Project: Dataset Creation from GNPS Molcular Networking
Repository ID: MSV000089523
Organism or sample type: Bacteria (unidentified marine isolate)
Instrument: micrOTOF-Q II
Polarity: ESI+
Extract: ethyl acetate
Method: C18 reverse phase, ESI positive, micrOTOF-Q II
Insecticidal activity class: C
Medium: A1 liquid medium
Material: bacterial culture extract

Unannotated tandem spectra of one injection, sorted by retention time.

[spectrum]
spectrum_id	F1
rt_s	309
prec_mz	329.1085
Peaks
97.0744=52
109.0731=70
110.0675=100
122.0716=26
123.0854=75
135.0897=26
137.0861=21
139.0959=40
141.0633=21
273.1098=22
292.1100=24
311.1567=33
312.1078=36
327.1823=36

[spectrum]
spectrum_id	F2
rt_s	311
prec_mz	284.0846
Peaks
103.0513=8
109.0635=7
112.0818=4
118.0637=9
123.0606=6
129.0552=6
130.0639=100
131.0647=11
158.0595=26
255.1266=7
265.0994=8
266.1313=5
267.2053=4
282.1469=8

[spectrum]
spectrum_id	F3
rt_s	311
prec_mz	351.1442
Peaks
99.0263=9
113.0233=10
121.0701=8
123.0789=11
148.0826=11
271.0283=15
289.0298=8
290.1264=8
314.1163=13
319.1231=100
320.1375=15
335.1475=9
349.1771=11
351.1450=44

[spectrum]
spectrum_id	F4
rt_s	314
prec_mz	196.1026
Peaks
91.0483=9
93.0550=14
94.0628=6
95.0369=19
96.0411=7
104.0458=16
112.0403=13
117.0555=12
118.0615=9
120.0451=21
122.0582=100
123.0618=20
136.0706=12
164.0721=9

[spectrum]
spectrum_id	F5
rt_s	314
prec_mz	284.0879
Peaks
91.0472=4
103.0570=9
128.0581=3
130.0657=100
131.0715=7
132.0733=3
133.9308=4
158.0636=34
159.0696=20
160.0680=4
266.0891=8
267.0989=5
268.1104=3
282.1205=5

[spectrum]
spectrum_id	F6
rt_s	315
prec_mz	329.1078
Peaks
96.0536=5
110.0790=9
114.0332=4
122.0686=8
123.0764=28
124.0855=6
130.0606=4
139.0938=3
144.0501=3
281.1080=4
299.0919=4
313.1577=4
327.1557=6
329.1115=100

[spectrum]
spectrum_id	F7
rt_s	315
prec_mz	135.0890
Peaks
72.4044=10
91.0510=100
95.0482=14

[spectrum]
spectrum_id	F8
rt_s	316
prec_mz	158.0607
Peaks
91.0536=16
97.0258=7
99.0712=6
102.0449=58
103.0507=100
107.0709=4
112.0606=4
120.0370=5
128.0509=29
129.0416=25
130.0614=46
137.0738=3

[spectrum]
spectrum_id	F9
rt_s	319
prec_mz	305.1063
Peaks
107.0527=2
108.0527=2
110.0662=4
111.0275=4
122.0695=7
123.0768=11
124.0862=3
260.0875=2
277.1122=48
278.1161=9
279.1082=4
287.1035=2
289.1109=2
305.1075=100

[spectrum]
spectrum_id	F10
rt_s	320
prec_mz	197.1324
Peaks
93.0659=36
94.0118=20
94.0639=35
107.0571=21
108.0693=37
109.0758=20
117.0655=30
119.0568=25
120.0546=39
121.0764=20
122.0592=100
128.0616=27
132.0630=25
164.0640=34

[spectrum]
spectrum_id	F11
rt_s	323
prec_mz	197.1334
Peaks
94.0575=54
95.0357=19
101.0256=35
104.0424=22
106.0654=25
107.0569=69
108.0789=29
113.1022=34
121.0644=49
129.0402=21
135.0932=100
138.0509=27
149.1125=23
169.1971=23

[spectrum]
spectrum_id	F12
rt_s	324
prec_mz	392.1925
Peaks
107.0503=3
110.0727=22
111.0713=6
120.0862=3
121.0440=7
123.0969=4
124.0794=4
169.0721=3
195.0887=3
261.1271=6
328.1346=4
376.1524=7
390.1588=12
392.1930=100

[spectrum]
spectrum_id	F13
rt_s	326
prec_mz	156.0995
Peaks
91.0415=66
95.0482=39
97.0351=86
98.0375=48
102.0428=100
103.0529=83
108.0554=31
111.0777=93
114.0862=40
115.0799=34
128.0639=63
129.0628=36
130.0564=29
154.1115=48

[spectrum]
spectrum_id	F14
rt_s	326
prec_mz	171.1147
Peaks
95.0576=65
97.0649=20
98.0925=36
102.0452=88
103.0411=14
114.0344=14
114.0903=39
115.0588=25
117.0436=11
126.0918=22
128.0485=10
129.0551=100
130.0385=16
133.0538=19

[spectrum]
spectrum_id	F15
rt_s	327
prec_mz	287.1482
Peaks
91.0500=2
96.0503=2
103.0526=5
122.0696=6
123.0797=5
124.0739=2
130.0639=2
139.0992=2
159.0654=1
268.0967=2
270.1006=2
271.1084=5
285.0871=1
287.1490=100

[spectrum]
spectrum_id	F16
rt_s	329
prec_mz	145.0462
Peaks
112.0203=44
113.0266=100
126.0373=28
126.0890=23
127.1712=13

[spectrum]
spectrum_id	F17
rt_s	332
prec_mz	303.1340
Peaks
115.0581=14
130.0655=9
132.0453=3
195.0943=4
261.1217=7
277.1111=5
285.1235=100
286.1271=21
301.1223=4
303.1380=51

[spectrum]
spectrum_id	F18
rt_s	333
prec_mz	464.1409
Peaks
107.0546=7
108.0530=4
109.0656=4
122.0616=6
123.0794=52
136.0750=7
261.1281=28
317.0556=10
334.0845=96
335.0944=12
336.0780=13
446.1438=8
462.1901=5
464.1476=100

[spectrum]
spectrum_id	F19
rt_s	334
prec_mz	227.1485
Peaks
86.0542=48
93.0522=43
100.1084=82
103.0659=70
107.0668=61
109.0706=38
114.1043=61
117.0541=100
121.0735=41
125.0690=91
129.0497=57
145.0655=44
170.0727=57
212.0469=43

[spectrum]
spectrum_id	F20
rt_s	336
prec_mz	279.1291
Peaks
94.0559=8
95.0168=5
105.0856=6
115.0556=6
118.0398=6
120.0781=16
131.0546=16
132.0597=17
137.0682=6
147.0904=100
148.0848=5
261.0791=11
263.0903=22
277.1383=12

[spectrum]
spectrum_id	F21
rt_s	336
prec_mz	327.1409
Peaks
91.0513=26
107.0498=100
110.0676=65
120.0842=19
122.0656=34
123.0775=65
130.0598=31
159.0677=21
281.1051=38
290.1177=18
299.1362=35
310.1483=30
311.1602=25
325.1704=24

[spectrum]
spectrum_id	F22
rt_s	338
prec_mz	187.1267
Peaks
91.0513=19
98.0550=20
102.0451=43
103.0588=44
115.0508=81
116.0506=27
117.0570=100
118.0611=21
120.0809=46
129.0475=30
130.0563=29
133.0486=24
142.0738=42
144.0633=40

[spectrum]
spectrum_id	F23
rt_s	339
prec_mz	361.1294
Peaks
95.0823=32
100.0750=31
105.0280=40
128.0978=36
130.0632=32
136.0740=53
302.0952=33
315.0421=61
333.0562=100
334.0612=33
341.1666=46
342.1755=32
344.1288=71
359.1664=60

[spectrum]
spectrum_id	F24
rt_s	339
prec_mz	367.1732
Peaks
108.0871=20
126.9818=20
130.1611=21
178.0868=21
277.1143=24
291.1405=35
296.1263=22
315.1487=19
343.1859=23
348.1718=23
350.1431=25
351.1185=26
352.1569=19
365.1726=100

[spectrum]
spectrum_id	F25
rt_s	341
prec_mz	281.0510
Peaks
91.0487=16
109.0720=13
120.0684=12
122.0650=55
123.0772=100
130.0629=16
131.0684=16
132.0744=15
147.0943=84
148.1041=13
262.0746=12
263.0944=17
265.0954=11
279.1161=11

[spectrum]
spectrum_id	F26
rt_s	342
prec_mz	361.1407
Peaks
95.0174=6
121.0663=9
123.0701=10
136.0642=9
289.1049=6
313.1390=9
315.0410=12
333.0568=37
341.1557=7
343.1202=6
343.2092=6
356.0673=9
359.1359=13
361.1448=100

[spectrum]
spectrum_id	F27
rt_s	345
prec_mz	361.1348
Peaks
91.0458=34
108.0515=40
110.0878=34
130.0630=46
181.0733=58
261.1130=55
279.1273=51
284.1042=53
297.1214=37
333.0562=73
334.0524=35
343.1237=45
345.1652=37
359.2074=100

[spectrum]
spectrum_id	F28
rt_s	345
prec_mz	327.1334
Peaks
91.0529=12
103.0532=16
107.0506=54
108.0497=20
119.0472=14
122.0671=12
123.0783=15
130.0652=40
136.0791=18
299.1385=23
307.1120=100
308.1171=50
310.1090=28
325.1564=52

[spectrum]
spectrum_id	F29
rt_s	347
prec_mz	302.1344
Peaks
115.0548=7
130.0641=13
144.0755=4
195.0976=3
267.1125=5
284.1191=24
285.1248=100
286.1271=18

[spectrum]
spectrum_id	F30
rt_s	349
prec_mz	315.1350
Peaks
102.0886=9
108.0823=5
110.0616=18
115.0505=3
119.0583=3
122.0699=2
132.0465=4
134.0704=3
270.1136=3
296.1382=3
297.1407=5
299.1154=3
313.1424=3
315.1357=100

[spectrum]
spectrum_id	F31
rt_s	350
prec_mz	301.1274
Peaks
103.0535=12
115.0524=10
130.0640=45
131.0668=9
142.0723=4
267.1031=3
283.1084=4
284.1101=37
285.1213=100

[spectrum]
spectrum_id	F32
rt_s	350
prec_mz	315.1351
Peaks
91.0490=2
102.0883=9
103.0513=2
110.0590=16
111.0634=4
115.0555=3
117.0541=4
282.1587=2
287.1448=3
296.1284=3
298.1133=5
299.1360=2
313.1700=5
315.1342=100

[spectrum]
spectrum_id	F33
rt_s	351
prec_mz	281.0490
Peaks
94.0560=5
95.0081=3
95.0561=6
108.0462=6
109.0786=4
115.0557=5
117.9750=9
120.0553=3
122.0709=28
123.0782=67
124.0777=6
265.0985=5
279.1207=4
281.0523=100

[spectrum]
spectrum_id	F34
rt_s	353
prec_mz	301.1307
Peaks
96.0439=4
103.0524=6
109.0654=5
115.0550=15
130.0648=100
131.0687=26
158.0650=7
169.0800=4
195.0940=4
267.1016=4
281.1485=7
283.1171=5
284.1093=63
285.1213=99

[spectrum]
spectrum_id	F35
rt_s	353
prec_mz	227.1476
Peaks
94.0621=26
107.0543=24
108.0766=31
114.0896=24
115.0551=43
121.0782=100
122.0846=39
134.0819=26
135.0963=24
136.0963=30
137.1039=29
154.0613=29
163.1243=26
182.0843=24

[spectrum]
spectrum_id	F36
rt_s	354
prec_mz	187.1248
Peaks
89.0378=39
91.0499=18
102.0539=21
103.0422=32
104.0527=15
115.0530=50
116.0507=100
117.0546=92
128.0456=38
129.0512=45
130.0576=23
143.0666=31
144.0663=65
162.0491=15

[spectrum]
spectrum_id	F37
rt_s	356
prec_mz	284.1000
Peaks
99.0212=17
103.0551=35
107.0519=28
115.0516=19
117.0659=17
120.0665=17
124.0679=23
130.0629=100
133.0810=25
144.0939=21
266.1003=31
267.0305=18
268.1163=33
282.1244=39

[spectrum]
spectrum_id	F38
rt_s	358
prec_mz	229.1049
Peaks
103.0531=29
107.0507=29
109.0793=15
113.0658=17
115.0518=89
117.0559=16
118.0613=14
121.0756=24
130.0632=34
140.0484=14
154.0666=100
155.0701=39
182.0766=39
211.0838=32

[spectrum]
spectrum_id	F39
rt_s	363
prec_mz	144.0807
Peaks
97.0035=43
98.0116=58
112.0247=100
113.0354=88
114.0221=60

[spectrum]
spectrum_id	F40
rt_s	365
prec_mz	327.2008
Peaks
108.0503=29
120.0699=48
123.0794=30
158.0536=27
281.1079=25
282.0616=26
285.1154=35
289.0985=31
294.1226=32
297.0992=51
309.1371=37
310.1092=25
311.1478=41
325.1695=100

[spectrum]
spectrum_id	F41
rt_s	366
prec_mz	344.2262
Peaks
89.0554=4
96.0434=3
110.0617=4
111.0613=3
123.0850=4
133.0842=18
134.0757=4
282.1195=4
283.1738=13
285.1988=3
327.2044=100
328.2032=21
342.1415=5

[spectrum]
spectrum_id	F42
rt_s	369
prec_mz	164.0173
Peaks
90.9872=11
92.0430=48
94.0615=100
103.0502=53
105.0571=40
106.0611=59
110.1073=40
116.8437=13
118.0600=18
122.0128=46
122.0935=46
123.0636=86
124.0627=24
147.0802=43

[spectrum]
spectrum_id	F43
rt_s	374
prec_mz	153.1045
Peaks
91.0500=31
93.0565=21
94.0353=24
99.0189=21
105.0371=60
107.0571=100
108.0666=23
109.0644=27
119.0677=20
120.0653=34
121.0751=43
122.0236=28
123.0888=88
135.0928=51

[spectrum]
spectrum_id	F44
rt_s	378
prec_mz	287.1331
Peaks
96.0411=5
115.0571=4
116.0483=8
120.0778=3
128.0480=4
130.0611=6
131.0641=5
132.0653=4
268.1077=5
269.1271=100
270.1417=5
271.1135=9
285.1312=6
287.1291=22

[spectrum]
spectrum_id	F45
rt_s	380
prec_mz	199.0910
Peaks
103.0501=14
126.0457=34
127.0540=83
128.0502=85
129.0471=25
130.0618=10
145.0672=17
146.0614=16
153.0610=23
154.0670=73
155.0621=100
179.0623=8
181.0785=48
182.0788=8

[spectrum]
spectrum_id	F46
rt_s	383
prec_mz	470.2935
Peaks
111.0913=5
114.0629=7
124.1083=12
125.0648=8
130.0651=100
131.0698=8
136.1129=3
153.1408=5
227.1442=15
228.1552=5
468.1618=5

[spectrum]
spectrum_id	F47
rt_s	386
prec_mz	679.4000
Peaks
125.0944=17
227.1359=23
282.1375=16
283.1632=19
352.1752=17
355.1303=19
357.1527=15
371.1888=32
421.1417=15
423.0468=16
438.1588=16
453.2721=100
454.2810=37
634.1951=16

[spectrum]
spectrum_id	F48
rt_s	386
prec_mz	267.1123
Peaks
93.0730=30
95.0552=57
100.0753=36
101.0545=51
102.9818=21
103.0336=44
108.0470=100
114.0538=37
124.1096=37
130.0607=41
140.0465=62
141.9831=9

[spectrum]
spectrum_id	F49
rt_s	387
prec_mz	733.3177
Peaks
299.0661=17
322.0763=9
364.0916=8
366.1185=7
463.1264=6
489.1649=6
505.2058=7
506.1805=89
507.1912=100
508.1951=24
509.2129=8
524.1857=9
525.2157=8
548.2205=10

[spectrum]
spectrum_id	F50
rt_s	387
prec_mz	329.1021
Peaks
96.0718=20
97.0790=14
110.0722=33
122.0701=59
123.0756=100
130.0592=28
144.0425=24
281.0992=25
283.0786=18
298.1065=22
299.0954=34
311.0835=24
312.1312=29
327.1445=59

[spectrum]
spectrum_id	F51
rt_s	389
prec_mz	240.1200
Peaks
103.0521=15
104.0504=6
115.0485=13
117.0527=12
127.0511=29
128.0540=20
130.0680=8
146.0598=8
153.0585=11
154.0667=100
155.0632=54
169.0757=6
181.0790=48
182.0810=11

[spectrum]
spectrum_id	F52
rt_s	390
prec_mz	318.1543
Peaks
125.0622=3
130.0642=4
132.0504=2
134.0610=4
142.0544=2
146.0708=3
158.0550=2
250.0953=16
251.0931=7
262.1357=3
285.1194=3
290.1471=4
316.1327=7
318.1548=100

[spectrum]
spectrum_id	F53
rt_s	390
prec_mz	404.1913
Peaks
129.0658=3
270.0686=5
272.1527=100
273.1473=13
285.1306=3
288.0910=5
304.1340=3
321.1016=3
366.1062=3
402.1990=10
404.1916=56

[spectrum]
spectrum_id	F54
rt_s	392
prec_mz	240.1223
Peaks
115.0548=13
117.0563=10
127.0531=30
128.0493=31
129.0518=6
130.0601=8
145.0633=13
146.0629=10
153.0626=11
154.0666=100
155.0642=52
156.0701=7
181.0778=48
240.1205=6

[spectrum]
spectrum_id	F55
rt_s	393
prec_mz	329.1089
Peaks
110.0718=11
122.0709=12
123.0790=18
124.0809=5
130.0646=4
137.0813=3
253.1158=3
283.1056=2
301.1011=3
303.1264=3
311.1053=4
313.1469=3
327.1606=9
329.1111=100

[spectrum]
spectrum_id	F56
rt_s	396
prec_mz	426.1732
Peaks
108.0794=3
110.0746=11
120.0800=3
121.1009=3
130.0539=3
133.1063=3
257.1468=4
257.8435=3
285.1339=25
389.1909=6
391.1122=4
400.1964=3
424.1955=5
426.1740=100

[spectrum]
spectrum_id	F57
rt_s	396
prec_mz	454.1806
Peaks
99.0532=13
120.0753=10
122.0781=16
124.1093=19
130.0638=21
288.1122=100
289.1197=15
309.1256=10
347.1147=10
355.0976=11
391.1037=10
434.1298=11
452.2005=41
454.1824=82

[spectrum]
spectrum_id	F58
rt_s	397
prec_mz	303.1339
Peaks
106.0655=14
107.0525=16
108.0418=8
123.0698=7
124.0773=25
134.0593=94
135.0594=10
152.0698=16
283.1083=97
284.1147=40
285.1259=31
286.1226=9
301.1253=16
303.1373=100

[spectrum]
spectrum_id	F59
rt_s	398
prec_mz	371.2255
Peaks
122.0726=30
124.0786=38
130.0569=37
135.0938=39
253.0675=28
273.1118=33
280.1172=30
309.1764=31
317.1045=34
326.1432=40
338.1512=55
341.2026=43
354.1136=31
369.1680=100

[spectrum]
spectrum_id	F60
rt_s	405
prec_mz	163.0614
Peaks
92.0511=18
95.0406=9
97.0262=18
102.9990=3
105.0685=100
106.0573=21
110.0609=25
130.0558=23
132.0673=24
134.0694=25

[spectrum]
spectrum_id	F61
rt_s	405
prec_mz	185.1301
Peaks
91.0501=96
94.0461=24
96.0740=26
102.0510=23
104.0414=26
105.0419=27
109.0141=27
109.0690=100
110.0792=26
112.0407=27
112.1091=62
113.1172=31
114.0874=58
143.0647=28

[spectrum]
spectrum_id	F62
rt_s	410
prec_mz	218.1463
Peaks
96.0520=4
106.0391=4
108.0427=25
109.0494=9
123.0660=14
133.0502=7
135.0561=4
150.0786=100
151.0804=9
162.0782=6

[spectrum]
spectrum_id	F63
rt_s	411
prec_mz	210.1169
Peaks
91.0508=100
92.0541=15
93.0527=4
95.0462=19
107.0486=25
108.0572=12
115.0562=4
119.0487=55
120.0515=8
123.0764=4
136.0509=9
137.0564=4
151.0758=78
152.0786=8

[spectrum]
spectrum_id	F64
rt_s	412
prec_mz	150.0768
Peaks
91.0495=23
94.0447=18
103.0525=20
108.0509=90
110.0877=24
123.0670=25
133.0558=24
135.0586=24
150.0802=100

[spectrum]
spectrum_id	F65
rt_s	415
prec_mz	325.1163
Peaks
97.0342=42
107.0504=100
123.0776=7
125.0340=8
130.0596=7
136.0273=6
260.1080=7
262.1053=6
265.1047=7
297.1266=17
307.1342=9
308.0912=6
308.1973=7
325.1175=56

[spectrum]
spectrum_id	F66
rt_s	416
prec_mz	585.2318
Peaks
97.0352=4
107.0521=15
108.0479=5
120.0789=12
121.0828=4
125.0283=4
126.0922=3
134.0523=5
261.1234=25
262.1187=7
298.1334=5
325.1187=100
326.1294=19

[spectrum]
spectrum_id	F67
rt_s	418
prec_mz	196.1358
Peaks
91.0486=8
93.0588=12
94.0609=39
96.0364=4
98.0570=4
103.0456=9
119.0805=4
121.0504=4
122.0613=100
129.0701=4
135.0680=6
148.0633=7
148.1469=4
178.1280=5

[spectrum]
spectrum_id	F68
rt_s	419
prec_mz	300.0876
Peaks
140.0468=4
255.0798=4
265.0934=4
283.1083=100
284.1129=15

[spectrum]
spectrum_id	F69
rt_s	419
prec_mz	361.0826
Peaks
107.0566=10
110.0707=82
111.0729=9
114.0457=7
122.0749=7
123.0783=100
124.0867=40
130.0634=8
136.0656=8
281.1104=11
282.1130=9
296.1357=14
343.1394=8
359.1408=9

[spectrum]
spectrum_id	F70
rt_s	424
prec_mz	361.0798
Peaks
107.0583=8
110.0714=100
111.0728=8
122.0704=4
123.0770=72
124.0852=66
125.0886=4
134.0582=3
144.0481=6
281.1084=11
282.1169=18
284.1179=5
296.1437=4
297.1368=3

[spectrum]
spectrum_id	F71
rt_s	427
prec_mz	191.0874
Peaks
91.0541=75
102.0362=97
103.0535=100
104.0541=51
106.0620=48
114.0518=46
115.0475=54
120.0471=44
130.0501=96
131.0766=60
132.0596=50
134.0825=47
135.0933=42
174.0849=39

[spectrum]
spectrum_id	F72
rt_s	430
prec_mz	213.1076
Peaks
115.0543=100
116.0560=11
140.0498=19
141.0569=5
167.0681=4
195.0951=9

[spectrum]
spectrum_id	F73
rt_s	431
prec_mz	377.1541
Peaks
114.0505=2
130.0613=2
216.0888=4
267.1830=2
317.1220=2
345.1312=65
346.1266=7
358.1093=2
375.1480=4
377.1557=100

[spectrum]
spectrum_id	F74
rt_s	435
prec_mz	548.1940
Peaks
120.0768=41
122.0684=33
124.1037=34
146.0673=43
261.1159=68
267.0968=30
289.1234=42
300.0972=35
312.1309=57
382.0872=35
512.2367=39
530.2489=100
531.1835=32
546.2359=37

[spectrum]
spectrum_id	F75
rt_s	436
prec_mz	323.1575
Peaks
112.0829=19
114.0732=17
120.0422=37
121.0957=17
130.0605=23
258.1049=16
261.1468=24
277.1604=16
303.1361=88
304.1435=44
306.1292=18
307.1369=30
321.1375=31
323.1562=100

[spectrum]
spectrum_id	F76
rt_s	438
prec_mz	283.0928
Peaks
103.0489=12
107.0833=13
109.0530=12
114.0350=11
119.0763=13
152.0856=12
181.0704=11
263.0926=83
264.0986=83
265.1112=23
266.1680=13
267.1158=43
268.1235=19
281.1201=100

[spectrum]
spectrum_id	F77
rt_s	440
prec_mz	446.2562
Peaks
103.0387=100
104.0391=32
123.0812=36
150.0790=30
269.2924=35
278.0872=37
299.1214=46
316.0905=54
344.1293=33
376.1959=30
404.1749=31
428.1882=39
429.2321=75
444.2006=100

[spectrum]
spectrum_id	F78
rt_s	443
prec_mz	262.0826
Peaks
91.0509=7
98.0413=6
103.0523=58
104.0558=4
105.0678=4
114.0559=18
120.0796=100
121.0812=6
131.0491=4

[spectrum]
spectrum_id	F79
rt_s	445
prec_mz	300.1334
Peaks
103.0540=5
106.0671=4
113.0694=7
120.0777=6
130.0644=52
132.0442=16
139.0902=4
146.0573=4
157.0850=5
254.1360=4
282.1245=100
283.1174=49
284.1108=8
300.1370=52

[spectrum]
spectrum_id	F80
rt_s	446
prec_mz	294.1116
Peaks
104.0473=3
105.0373=1
115.0545=8
116.0652=4
117.0586=6
123.0736=1
130.0600=5
142.0697=4
143.0743=36
144.0814=5
276.1134=2
279.1389=2
292.1243=2
294.1154=100

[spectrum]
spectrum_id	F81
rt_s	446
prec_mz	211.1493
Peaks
97.0625=15
98.0555=37
110.0557=8
112.0242=6
113.0663=6
114.0911=100
115.0604=14
125.0666=8
127.0819=7
137.0728=13
138.1283=34
154.0750=17
155.1568=15
183.1492=16

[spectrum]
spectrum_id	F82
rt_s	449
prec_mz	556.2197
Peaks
113.0674=6
282.1237=25
283.1245=4
300.1338=100
301.1364=16

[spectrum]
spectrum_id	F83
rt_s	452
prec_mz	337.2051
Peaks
122.0564=5
130.0600=25
143.0708=5
158.0697=5
289.1636=5
291.0920=5
309.1409=6
314.1235=6
318.0950=6
319.1233=8
320.1368=6
322.0892=5
335.1543=8
337.2020=100

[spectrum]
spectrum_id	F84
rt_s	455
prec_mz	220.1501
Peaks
93.0538=4
98.0592=9
107.0594=48
108.0674=4
120.0661=16
125.0719=7
133.0741=4
135.0907=100
136.0933=12

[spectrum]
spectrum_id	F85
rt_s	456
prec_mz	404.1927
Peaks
272.1508=100
273.1509=19
402.1537=3
404.1912=42

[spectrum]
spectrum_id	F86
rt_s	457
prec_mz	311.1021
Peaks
95.0322=37
106.0651=6
109.0507=12
120.0461=25
130.0621=9
134.0596=100
135.0661=78
136.0714=8
148.0385=36
150.0783=6
163.0634=21
263.0938=6
283.1081=11
309.1091=6

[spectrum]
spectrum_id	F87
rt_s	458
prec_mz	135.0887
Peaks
91.0481=100
123.0242=39

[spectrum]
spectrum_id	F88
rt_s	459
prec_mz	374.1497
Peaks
96.0442=21
130.0625=69
131.0659=11
158.0635=30
159.0672=13
277.0029=89
278.0043=25
278.9944=29
311.1177=11
313.1656=11
315.1101=100
316.1142=31
356.1386=22
372.1597=13

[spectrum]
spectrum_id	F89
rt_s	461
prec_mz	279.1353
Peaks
91.0543=7
96.0536=12
103.0523=29
106.0489=6
107.0512=37
108.0462=25
109.0588=11
123.0674=30
130.0648=90
133.0471=12
150.0795=100
151.0834=6
261.0649=6
277.1432=12

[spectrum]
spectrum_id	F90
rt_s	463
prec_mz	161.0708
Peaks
93.0321=67
94.0283=30
95.0297=71
102.0373=27
105.0505=24
106.0588=52
108.0482=86
115.0468=93
120.0423=23
121.0474=27
130.0602=33
133.0726=36
134.0639=100
135.0675=37

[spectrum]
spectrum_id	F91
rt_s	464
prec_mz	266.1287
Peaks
98.0556=6
103.0464=3
123.0770=52
128.0534=6
130.0655=6
136.0577=6
146.0587=3
154.0697=12
155.0653=8
181.0811=3
182.0799=3
252.0531=3
264.1332=4
266.1287=100
